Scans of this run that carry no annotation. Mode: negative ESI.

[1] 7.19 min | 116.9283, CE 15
51.786: 33
82.424: 21
89.153: 20
99.925: 100
99.928: 32
116.928: 42

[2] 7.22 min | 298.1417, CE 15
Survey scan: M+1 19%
115.039: 100
139.113: 70
160.891: 73
163.808: 48
177.163: 43
195.140: 48
200.051: 57
209.190: 46
211.123: 52
219.173: 41
239.058: 39
239.183: 46
264.163: 41
298.141: 39

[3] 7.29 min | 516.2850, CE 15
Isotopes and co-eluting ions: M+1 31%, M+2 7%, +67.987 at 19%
83.048: 6
295.218: 8
297.106: 6
333.265: 11
341.269: 8
385.289: 6
402.295: 5
447.286: 100
448.292: 35
449.287: 6
449.302: 6
471.236: 7
473.225: 5
516.278: 5

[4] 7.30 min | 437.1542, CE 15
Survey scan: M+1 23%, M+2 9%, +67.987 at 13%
96.959: 23
116.929: 12
117.014: 10
149.904: 17
154.966: 10
235.177: 15
263.160: 14
329.054: 11
357.812: 11
369.168: 100
369.190: 12
370.171: 16
393.263: 12
394.264: 9

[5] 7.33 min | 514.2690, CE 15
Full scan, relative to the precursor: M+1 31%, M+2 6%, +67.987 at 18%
307.083: 6
394.037: 3
446.282: 100
447.284: 23
447.295: 10
468.268: 4
514.270: 43

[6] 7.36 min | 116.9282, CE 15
58.969: 43
99.926: 45
116.928: 100

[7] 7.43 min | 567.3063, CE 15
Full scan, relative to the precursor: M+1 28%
85.028: 33
116.928: 32
122.060: 26
254.950: 31
287.193: 31
385.796: 46
389.055: 24
391.282: 59
392.284: 41
429.275: 62
471.410: 32
511.262: 27
538.923: 32
567.309: 100

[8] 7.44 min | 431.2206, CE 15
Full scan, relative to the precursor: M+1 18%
95.016: 94
146.937: 58
148.075: 100
166.922: 54
203.975: 72
225.866: 74
239.196: 56
255.121: 72
296.828: 62
313.232: 72
365.264: 78
367.155: 66
367.185: 52
371.273: 64

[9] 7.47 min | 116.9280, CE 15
61.204: 14
99.926: 100
116.931: 42

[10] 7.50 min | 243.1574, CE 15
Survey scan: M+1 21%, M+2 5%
96.959: 100

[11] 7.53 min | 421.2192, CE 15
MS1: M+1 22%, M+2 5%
74.886: 2
80.964: 5
218.843: 2
227.125: 4
228.179: 2
235.100: 2
260.059: 2
302.811: 4
309.847: 2
312.114: 2
325.139: 2
341.243: 2
347.198: 3
421.221: 100

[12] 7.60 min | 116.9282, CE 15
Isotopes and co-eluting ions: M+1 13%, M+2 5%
99.926: 100
100.935: 10
116.925: 16
116.929: 28

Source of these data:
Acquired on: Waters SYNAPT G2-S
